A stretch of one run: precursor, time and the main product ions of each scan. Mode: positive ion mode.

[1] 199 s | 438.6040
127.0391 = 497, 138.0529 = 438, 147.0450 = 1635, 162.0622 = 448, 174.0598 = 486, 186.0883 = 504, 203.1171 = 597, 204.1026 = 1040, 224.1148 = 516, 286.1308 = 441, 348.0868 = 10000, 349.0898 = 1653, 374.0663 = 5591, 375.0670 = 1644, 390.0421 = 3018, 391.0503 = 599, 408.0528 = 4697, 410.0601 = 680

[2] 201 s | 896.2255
348.0862 = 1630, 374.0659 = 1052, 390.0425 = 2379, 391.0448 = 518, 408.0530 = 10000, 409.0565 = 2644, 410.0542 = 651, 552.0959 = 3232, 553.0991 = 897, 554.0991 = 480, 714.1498 = 1313, 715.1517 = 555, 734.1735 = 2407, 735.1775 = 890, 894.2111 = 1824, 896.2271 = 4011

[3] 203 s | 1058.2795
390.0428 = 4871, 391.0468 = 793, 408.0540 = 1771, 409.0582 = 407, 534.0846 = 3560, 535.0882 = 822, 552.0961 = 2852, 553.0978 = 875, 696.1399 = 486, 714.1487 = 10000, 715.1520 = 3928, 716.1526 = 1282, 876.2007 = 3721, 877.2018 = 1642, 878.2086 = 626, 1056.2612 = 1543, 1058.2767 = 4707

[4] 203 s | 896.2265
348.0855 = 1635, 374.0699 = 958, 390.0426 = 2788, 391.0455 = 464, 408.0526 = 10000, 409.0591 = 2330, 552.0955 = 2229, 553.0980 = 1266, 714.1542 = 587, 734.1765 = 1436, 735.1815 = 991, 736.1895 = 428, 894.2049 = 1278, 896.2236 = 3291

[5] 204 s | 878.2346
374.0659 = 941, 392.0755 = 1949, 408.0490 = 442, 536.1182 = 10000, 537.1230 = 2710, 538.1251 = 651, 554.1246 = 553, 680.1681 = 647, 698.1709 = 7266, 699.1746 = 2649, 700.1755 = 735, 860.2215 = 1353, 861.2314 = 676, 878.2361 = 6279

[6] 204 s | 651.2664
86.0984 = 585, 120.0817 = 597, 261.1230 = 1349, 271.1413 = 591, 285.1254 = 1012, 303.1326 = 4985, 304.1424 = 640, 319.1303 = 1103, 321.1438 = 10000, 322.1526 = 2155, 347.1591 = 545, 367.1293 = 721, 374.0643 = 851, 390.0515 = 809, 552.0934 = 757, 589.2549 = 685, 648.3860 = 682, 649.2369 = 567

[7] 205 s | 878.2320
129.1063 = 1403, 183.1507 = 1395, 249.1582 = 1820, 390.0422 = 2313, 392.0774 = 3081, 408.0484 = 2111, 536.1143 = 10000, 537.1140 = 3298, 680.1588 = 2252, 698.1702 = 4470, 699.1725 = 2556, 714.1392 = 1355, 740.8914 = 1632, 741.4051 = 1187, 860.2352 = 1301, 876.1962 = 1571, 876.2366 = 1605, 878.2342 = 5962

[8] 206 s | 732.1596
348.0865 = 4419, 349.0903 = 817, 374.0656 = 1713, 390.0425 = 1354, 391.0440 = 409, 408.0531 = 10000, 409.0561 = 2264, 410.0536 = 517, 552.0934 = 677, 732.1606 = 2494

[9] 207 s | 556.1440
348.0862 = 5952, 349.0896 = 980, 374.0653 = 2522, 375.0718 = 458, 392.0757 = 10000, 393.0823 = 2477, 394.0786 = 436, 556.1436 = 4543

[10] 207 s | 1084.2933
374.0721 = 1858, 390.0515 = 1787, 408.0562 = 8853, 552.0926 = 7983, 553.1055 = 2152, 714.1491 = 8374, 715.1473 = 2146, 732.1604 = 1428, 840.1763 = 1973, 842.1970 = 1294, 876.2008 = 10000, 877.2036 = 3030, 878.2007 = 1896, 922.2349 = 1647, 923.2558 = 1333, 1038.2457 = 3826, 1082.2760 = 1896, 1084.2977 = 5552

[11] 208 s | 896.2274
348.0869 = 556, 374.0666 = 727, 390.0429 = 8833, 391.0460 = 1956, 392.0449 = 634, 408.0542 = 3062, 409.0537 = 657, 534.0852 = 4431, 535.0872 = 1107, 552.0963 = 4272, 553.0987 = 1096, 696.1373 = 626, 714.1483 = 10000, 715.1520 = 3586, 716.1542 = 1155, 894.2073 = 693, 896.2265 = 7056

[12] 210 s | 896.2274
348.0875 = 596, 374.0654 = 450, 390.0418 = 6782, 391.0471 = 1655, 392.0447 = 578, 408.0536 = 2090, 409.0549 = 447, 534.0839 = 2808, 535.0891 = 952, 552.0944 = 3796, 553.1008 = 1093, 554.0985 = 428, 570.1041 = 510, 714.1480 = 10000, 715.1501 = 3818, 716.1469 = 1447, 894.2126 = 1908, 896.2266 = 3948

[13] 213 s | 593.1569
157.0999 = 1306, 180.1012 = 1412, 185.1640 = 1384, 208.0586 = 1272, 226.0730 = 4124, 246.1020 = 1088, 268.1160 = 1959, 274.0910 = 3013, 292.1069 = 3203, 301.1516 = 1378, 348.0920 = 1881, 374.0662 = 4163, 390.0422 = 10000, 408.0526 = 2534, 409.0553 = 1138, 552.1035 = 5356, 553.0959 = 1530, 554.0999 = 1669

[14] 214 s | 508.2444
84.0836 = 1368, 156.0823 = 1152, 168.1008 = 1124, 180.1015 = 1653, 182.1167 = 10000, 183.1222 = 2098, 184.0581 = 1024, 215.1018 = 1091, 247.1802 = 3027, 267.1503 = 1102, 284.1068 = 1007, 307.1971 = 3284, 318.1715 = 3206, 386.2247 = 1241, 390.0536 = 1052, 446.2444 = 3967, 447.2456 = 1870, 505.3436 = 1335

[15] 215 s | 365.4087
97.0301 = 973, 110.9760 = 1155, 119.0834 = 1075, 134.0621 = 1144, 134.9944 = 1456, 158.9976 = 1956, 161.0191 = 1316, 177.0081 = 2537, 182.0325 = 1628, 201.0098 = 1774, 202.0070 = 1021, 219.0216 = 1989, 242.1140 = 1027, 279.0340 = 935, 348.0866 = 10000, 348.2226 = 1177, 349.0886 = 1381, 350.0928 = 1016

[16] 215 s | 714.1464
139.0512 = 422, 187.1415 = 537, 242.1473 = 492, 321.0460 = 799, 348.0854 = 2729, 363.0654 = 430, 374.0661 = 2610, 390.0431 = 10000, 391.0471 = 2145, 392.0458 = 1085, 408.0525 = 4675, 409.0583 = 620, 417.1201 = 439, 524.2336 = 530, 536.1114 = 515, 552.1000 = 2810, 553.0961 = 500, 714.1480 = 5669

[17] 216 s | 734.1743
348.0866 = 1190, 374.0652 = 826, 390.0425 = 10000, 391.0459 = 2257, 392.0423 = 572, 408.0535 = 2478, 409.0574 = 512, 534.0848 = 2283, 535.0886 = 703, 552.0954 = 1595, 553.0995 = 501, 734.1739 = 4087

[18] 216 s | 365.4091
120.0761 = 630, 127.0374 = 732, 130.0741 = 626, 138.0506 = 750, 152.0623 = 683, 165.1371 = 847, 171.1118 = 648, 188.1053 = 1127, 207.1181 = 688, 231.0773 = 688, 239.0599 = 812, 272.0925 = 945, 287.0701 = 772, 335.0606 = 972, 347.0813 = 825, 348.0868 = 10000, 349.0861 = 1908, 349.1790 = 714

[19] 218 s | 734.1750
348.0862 = 1803, 374.0662 = 1445, 390.0428 = 10000, 391.0466 = 2292, 392.0438 = 603, 408.0533 = 3564, 409.0562 = 835, 534.0861 = 1709, 535.0898 = 609, 552.0955 = 1631, 553.0975 = 541, 734.1748 = 3254

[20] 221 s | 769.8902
136.0737 = 2805, 145.0973 = 1346, 173.0892 = 1322, 180.1013 = 1523, 185.0919 = 1334, 201.1245 = 3584, 215.1371 = 1216, 217.1158 = 3938, 229.1167 = 3618, 314.1704 = 10000, 315.1711 = 2013, 344.1572 = 2208, 431.1907 = 1257, 449.2012 = 1824, 476.2625 = 1263, 544.2773 = 1830, 633.3569 = 1694, 661.3601 = 2915

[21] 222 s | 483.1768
239.1173 = 1949, 243.1143 = 1344, 244.1212 = 7793, 245.1237 = 1765, 257.1275 = 10000, 258.1376 = 4958, 285.1228 = 3052, 286.1307 = 8589, 303.1347 = 2786, 304.1423 = 3997, 309.1238 = 2094, 316.1357 = 1558, 333.1533 = 1488, 361.1567 = 7412, 362.1590 = 1805, 393.1785 = 4182, 403.1653 = 2474, 465.1616 = 2781

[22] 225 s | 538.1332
348.0869 = 3984, 349.0895 = 820, 349.1272 = 247, 350.0918 = 232, 351.2050 = 221, 374.0646 = 5527, 375.0674 = 1625, 392.0752 = 4397, 393.0797 = 795, 394.0813 = 233, 517.3585 = 289, 536.4410 = 1179, 538.1338 = 10000

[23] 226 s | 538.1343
279.1334 = 314, 348.0870 = 3984, 349.0924 = 864, 374.0651 = 6040, 375.0733 = 955, 376.0701 = 251, 392.0764 = 4785, 393.0782 = 1554, 394.0777 = 325, 519.2889 = 396, 536.4482 = 452, 538.1338 = 10000

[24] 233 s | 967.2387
183.1480 = 2239, 229.1514 = 1945, 274.1148 = 2050, 326.1667 = 1229, 359.1371 = 1389, 390.0473 = 4629, 391.0427 = 1119, 408.0550 = 10000, 409.0566 = 1814, 534.0862 = 1389, 552.1064 = 2458, 714.1434 = 3413, 715.1571 = 1744, 732.1601 = 1859, 876.1975 = 1344, 877.2076 = 1154, 954.4754 = 1619, 967.2455 = 3418

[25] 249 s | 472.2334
82.0667 = 490, 95.0865 = 482, 156.0779 = 461, 171.1174 = 490, 182.0952 = 1735, 183.1028 = 10000, 184.1037 = 1312, 191.1068 = 425, 201.1256 = 685, 213.0860 = 420, 237.0880 = 440, 279.2104 = 485, 307.0168 = 432, 319.1624 = 570, 336.1514 = 467, 348.0824 = 567, 470.2983 = 488, 470.3388 = 423

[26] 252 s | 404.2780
119.0875 = 1685, 120.0611 = 1284, 131.0867 = 1893, 133.1004 = 1451, 145.1023 = 1488, 147.1162 = 1165, 159.1181 = 2126, 161.1315 = 1135, 171.1153 = 1117, 179.1056 = 1631, 199.1479 = 1272, 201.1640 = 1117, 213.1633 = 1375, 237.1694 = 1261, 331.2110 = 1870, 353.2487 = 1804, 371.2572 = 1595, 404.2766 = 10000

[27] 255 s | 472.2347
182.0963 = 2013, 183.1022 = 10000, 184.1066 = 1429

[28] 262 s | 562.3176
149.0634 = 1088, 158.0833 = 915, 159.0774 = 3845, 191.0923 = 1183, 199.1444 = 966, 234.1097 = 947, 337.1204 = 966, 348.0868 = 2002, 353.2490 = 1548, 413.2971 = 979, 422.1784 = 934, 423.1815 = 1132, 434.3273 = 1830, 469.0136 = 921, 544.2978 = 1727, 545.3027 = 941, 560.3269 = 1088, 562.3113 = 10000

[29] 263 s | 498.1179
320.0685 = 480, 347.0782 = 4414, 348.0854 = 10000, 349.0900 = 1754, 498.1165 = 6567

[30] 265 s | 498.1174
320.0667 = 589, 347.0789 = 6377, 348.0849 = 10000, 349.0914 = 1865, 496.3518 = 440, 498.1177 = 4895

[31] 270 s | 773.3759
268.1356 = 1719, 284.1276 = 10000, 286.1446 = 3423, 296.1273 = 4146, 301.1514 = 3347, 302.1591 = 1528, 303.1695 = 2391, 343.1614 = 1694, 344.1763 = 4622, 411.2280 = 6748, 412.2364 = 1949, 468.2451 = 1635, 469.2467 = 1504, 470.2615 = 2220, 586.2947 = 1534, 593.3395 = 2627, 595.3411 = 1268, 648.2922 = 1659

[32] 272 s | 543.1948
331.0833 = 721, 353.2486 = 708, 409.2037 = 968, 425.1771 = 1143, 427.2133 = 5591, 428.2205 = 1587, 443.1837 = 1973, 444.1907 = 901, 445.2273 = 10000, 446.2263 = 2308, 447.2383 = 1098, 463.2360 = 4304, 464.2379 = 928, 523.3265 = 713, 525.1827 = 5479, 526.1765 = 2546, 541.3166 = 1533, 543.1962 = 6597

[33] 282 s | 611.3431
120.0802 = 546, 177.0553 = 581, 180.1022 = 10000, 181.1014 = 939, 245.1273 = 482, 287.1394 = 2471, 288.1487 = 464, 305.1465 = 3010, 413.2642 = 617, 462.2627 = 520, 545.2709 = 409, 561.5456 = 404

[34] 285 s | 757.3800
268.1332 = 10000, 269.1368 = 1943, 270.1482 = 2021, 280.1325 = 3489, 281.1392 = 951, 301.1537 = 3147, 303.1697 = 3064, 343.1687 = 2419, 344.1750 = 5391, 345.1702 = 1342, 395.2337 = 2303, 403.2048 = 1810, 445.2110 = 1158, 468.2442 = 1227, 469.2562 = 1995, 593.3353 = 2257, 594.3337 = 1593, 632.2948 = 1969

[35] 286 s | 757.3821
268.1331 = 10000, 269.1394 = 2563, 270.1496 = 4170, 280.1329 = 5864, 301.1550 = 6504, 303.1702 = 4453, 304.1708 = 1290, 343.1620 = 3672, 344.1733 = 5396, 345.1768 = 1190, 395.2299 = 3108, 403.2020 = 1636, 468.2482 = 2047, 469.2583 = 2444, 570.2932 = 1975, 571.2950 = 1259, 593.3331 = 3303, 594.3365 = 1650

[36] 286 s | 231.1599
95.0865 = 916, 107.0835 = 662, 121.0997 = 676, 129.0673 = 1746, 142.0753 = 756, 146.0593 = 856, 147.0126 = 595, 156.0840 = 2234, 168.0846 = 1365, 169.0925 = 589, 170.0990 = 1947, 174.0855 = 703, 184.0726 = 2435, 184.1131 = 3330, 185.1020 = 689, 187.0581 = 589, 212.1071 = 10000, 213.1067 = 1505

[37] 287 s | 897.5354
102.0547 = 455, 129.1024 = 1138, 173.1322 = 467, 223.1130 = 429, 259.1681 = 469, 290.1205 = 448, 337.2600 = 426, 355.2639 = 10000, 356.2642 = 2183, 373.2726 = 7827, 374.2776 = 2302, 391.2839 = 412, 453.3016 = 513, 471.3199 = 441, 487.3012 = 798, 489.3128 = 412, 513.2295 = 403

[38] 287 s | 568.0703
358.0715 = 10000, 359.0741 = 1847, 390.0411 = 709, 568.0695 = 6899

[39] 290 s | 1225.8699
337.2502 = 499, 355.2621 = 7510, 356.2669 = 1819, 373.2743 = 10000, 374.2799 = 2249, 375.2808 = 578, 391.2842 = 1562, 392.2841 = 465

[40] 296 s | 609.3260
118.0920 = 618, 180.1022 = 10000, 181.1058 = 871, 221.0918 = 627, 245.1265 = 708, 287.1354 = 3438, 288.1415 = 1189, 305.1469 = 2588, 306.1538 = 734, 310.2130 = 605, 337.0967 = 807, 353.2354 = 756, 483.2621 = 773, 487.1365 = 768, 545.2518 = 592, 606.3642 = 927, 607.3597 = 803, 607.3841 = 820

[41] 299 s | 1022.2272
337.2542 = 918, 355.2623 = 7773, 356.2664 = 1758, 357.2653 = 443, 373.2731 = 10000, 374.2770 = 2791, 391.2834 = 6587, 392.2881 = 2202, 817.5829 = 692

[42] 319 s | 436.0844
121.1022 = 895, 135.0807 = 492, 169.0987 = 546, 175.1521 = 973, 187.1460 = 509, 211.1494 = 504, 335.2729 = 603, 348.0861 = 7104, 349.0910 = 1149, 371.2936 = 877, 374.0644 = 4714, 375.0661 = 1667, 390.0438 = 10000, 391.0469 = 2429, 392.0381 = 1062, 408.0475 = 1235, 409.0505 = 490, 436.0872 = 856

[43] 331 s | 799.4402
129.1008 = 571, 409.1606 = 10000, 410.1662 = 2878, 411.1689 = 797, 413.2650 = 1959

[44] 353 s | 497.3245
109.1022 = 703, 135.1182 = 632, 144.0877 = 696, 149.0959 = 756, 197.1281 = 785, 245.1586 = 614, 246.1535 = 767, 289.1365 = 632, 323.6504 = 767, 326.1458 = 643, 353.2884 = 773, 423.3180 = 1027, 450.2120 = 720, 480.3102 = 1204, 480.3754 = 897, 481.3321 = 980, 495.3172 = 1187, 497.3199 = 10000

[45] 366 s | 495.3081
109.0996 = 602, 121.1030 = 844, 135.1135 = 682, 147.0418 = 578, 151.0712 = 677, 161.1304 = 578, 165.1324 = 578, 167.0182 = 723, 183.0799 = 839, 229.1354 = 613, 232.1528 = 677, 285.2150 = 654, 315.0139 = 613, 383.0677 = 625, 385.2834 = 584, 431.1530 = 619, 481.3303 = 712, 495.3075 = 10000

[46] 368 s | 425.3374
93.0710 = 5750, 119.0876 = 7222, 135.0822 = 4583, 137.0628 = 6526, 157.0965 = 5139, 159.1176 = 9334, 161.1326 = 10000, 163.1451 = 5557, 175.1564 = 5775, 185.1331 = 5944, 187.1470 = 9692, 189.1636 = 9747, 201.1290 = 6556, 283.9996 = 4555, 365.2742 = 5582, 367.2948 = 4749, 423.1681 = 4637, 423.3073 = 6387

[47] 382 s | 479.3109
120.0829 = 298, 122.1043 = 266, 140.0674 = 283, 149.0945 = 363, 173.1317 = 434, 179.0363 = 254, 189.1226 = 472, 208.1803 = 308, 211.0248 = 276, 224.0789 = 279, 234.1526 = 390, 284.2440 = 271, 389.2084 = 291, 404.6942 = 271, 435.1957 = 283, 459.1414 = 283, 477.3658 = 344, 479.3130 = 10000

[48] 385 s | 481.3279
97.1044 = 506, 119.0833 = 481, 142.0586 = 526, 149.0945 = 703, 149.1179 = 476, 274.0380 = 481, 275.1626 = 526, 279.1292 = 521, 292.0936 = 506, 292.1190 = 486, 298.9939 = 481, 325.2737 = 835, 326.9719 = 521, 397.2313 = 501, 409.7450 = 496, 412.7411 = 584, 479.3116 = 1906, 481.3261 = 10000

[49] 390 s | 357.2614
93.0702 = 457, 95.0776 = 436, 116.0631 = 414, 119.0488 = 571, 139.1149 = 389, 147.1185 = 512, 156.8905 = 567, 174.0932 = 385, 187.1324 = 423, 235.0883 = 436, 239.1113 = 630, 275.1970 = 770, 284.2113 = 393, 293.2112 = 1083, 302.1714 = 393, 310.3108 = 935, 337.2125 = 453, 357.2591 = 10000

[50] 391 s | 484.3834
89.0615 = 7062, 130.0840 = 7180, 133.0857 = 10000, 150.0511 = 3889, 175.1506 = 4882, 179.0322 = 4524, 197.1167 = 9604, 208.0921 = 4604, 229.2160 = 7816, 237.9390 = 4840, 284.1320 = 6229, 358.2918 = 4087, 416.8987 = 5160, 426.2357 = 8531, 465.3537 = 5118, 467.3552 = 7062, 481.3401 = 5118, 482.3419 = 6427

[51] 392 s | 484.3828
129.0713 = 4331, 133.0845 = 5904, 159.1137 = 5057, 161.1350 = 4273, 163.1674 = 3287, 168.0755 = 3807, 187.1492 = 10000, 189.1272 = 3401, 189.1629 = 7122, 197.1145 = 3779, 219.1375 = 5029, 228.1814 = 3287, 233.1484 = 3721, 311.0252 = 3430, 363.1637 = 4070, 421.3039 = 4362, 431.2921 = 4331, 481.3635 = 3372

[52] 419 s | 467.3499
98.9839 = 829, 105.0777 = 822, 119.0876 = 765, 131.0835 = 905, 133.0993 = 993, 141.9681 = 829, 149.0958 = 2056, 151.0740 = 2517, 156.0090 = 822, 177.1649 = 809, 250.1874 = 873, 285.2357 = 860, 335.1523 = 848, 407.3327 = 829, 428.2116 = 873, 447.2304 = 835, 465.3120 = 1429, 467.3486 = 10000

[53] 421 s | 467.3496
149.0929 = 1138, 149.1365 = 657, 151.0721 = 979, 159.0712 = 600, 182.0875 = 679, 201.1656 = 640, 205.0527 = 555, 221.0527 = 594, 227.1811 = 572, 308.9226 = 645, 393.1917 = 560, 411.2403 = 560, 419.2585 = 555, 423.3178 = 662, 431.2388 = 589, 447.2120 = 820, 449.2536 = 775, 467.3470 = 10000

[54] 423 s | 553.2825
163.1461 = 222, 179.1021 = 202, 191.0997 = 214, 287.1510 = 207, 339.1573 = 225, 409.2433 = 264, 452.2527 = 211, 453.2609 = 274, 465.2358 = 779, 466.2226 = 245, 509.2524 = 1082, 510.2564 = 363, 524.2424 = 238, 525.2849 = 936, 535.2832 = 381, 550.3146 = 220, 551.3572 = 1653, 553.2823 = 10000

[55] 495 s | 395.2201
116.9833 = 1844, 131.0017 = 2092, 142.9976 = 1403, 145.0175 = 1558, 148.9602 = 1338, 149.0114 = 1467, 158.9937 = 2615, 170.9949 = 2268, 173.0132 = 2637, 174.9908 = 9844, 176.9838 = 2203, 177.0075 = 1984, 189.0057 = 10000, 191.0066 = 1676, 199.0274 = 2292, 203.0198 = 2920, 213.0422 = 1371, 367.1994 = 1608

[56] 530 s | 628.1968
223.0661 = 5068, 224.0584 = 1858, 225.0471 = 3132, 281.0540 = 2571, 285.0059 = 3591, 286.0097 = 1415, 299.0635 = 4653, 300.0652 = 1058, 303.0265 = 1577, 355.0719 = 10000, 356.0704 = 5464, 357.0665 = 1727, 359.0275 = 3408, 360.0248 = 1495, 371.1001 = 2527, 373.0819 = 2942, 374.0817 = 1199, 429.0872 = 1134

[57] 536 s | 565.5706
105.0709 = 573, 115.9705 = 593, 225.0078 = 728, 267.2608 = 477, 268.8138 = 527, 281.2947 = 3269, 282.2163 = 588, 282.2798 = 8667, 283.2841 = 1190, 299.3090 = 2678, 309.3262 = 1256, 310.3098 = 10000, 311.3162 = 2979, 312.3261 = 638, 327.3386 = 1818, 352.8389 = 507, 479.2300 = 492, 565.5702 = 497

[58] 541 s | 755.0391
99.0827 = 4387, 157.1245 = 5132, 175.1318 = 3511, 188.1075 = 2686, 233.1736 = 3113, 234.1804 = 3457, 331.2031 = 3113, 389.2553 = 5371, 390.2457 = 3564, 505.3411 = 10000, 506.3334 = 3298, 563.3774 = 8750, 619.4060 = 3538, 630.4951 = 3032, 679.4643 = 4414, 680.4566 = 3218, 737.5037 = 3218, 738.5031 = 4575

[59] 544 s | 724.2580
668.1987 = 436, 683.2325 = 10000, 684.2323 = 3008, 685.2315 = 6025, 686.2356 = 818

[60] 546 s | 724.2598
667.1937 = 706, 683.2321 = 10000, 684.2386 = 3450, 685.2332 = 3354, 686.2349 = 1084

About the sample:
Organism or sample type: Mus musculus
MS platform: impact
Study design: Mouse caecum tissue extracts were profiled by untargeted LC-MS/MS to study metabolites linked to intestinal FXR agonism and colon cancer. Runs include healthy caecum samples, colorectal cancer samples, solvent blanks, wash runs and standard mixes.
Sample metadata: material: caecum tissue; method: C18 RP-UHPLC, Bruker Maxis Impact, positive ESI; health: healthy; extract: methanol-water (1:1)
Project: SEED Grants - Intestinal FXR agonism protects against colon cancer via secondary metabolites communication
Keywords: SEED Grants, Mouse, GNPS, Metabolomics
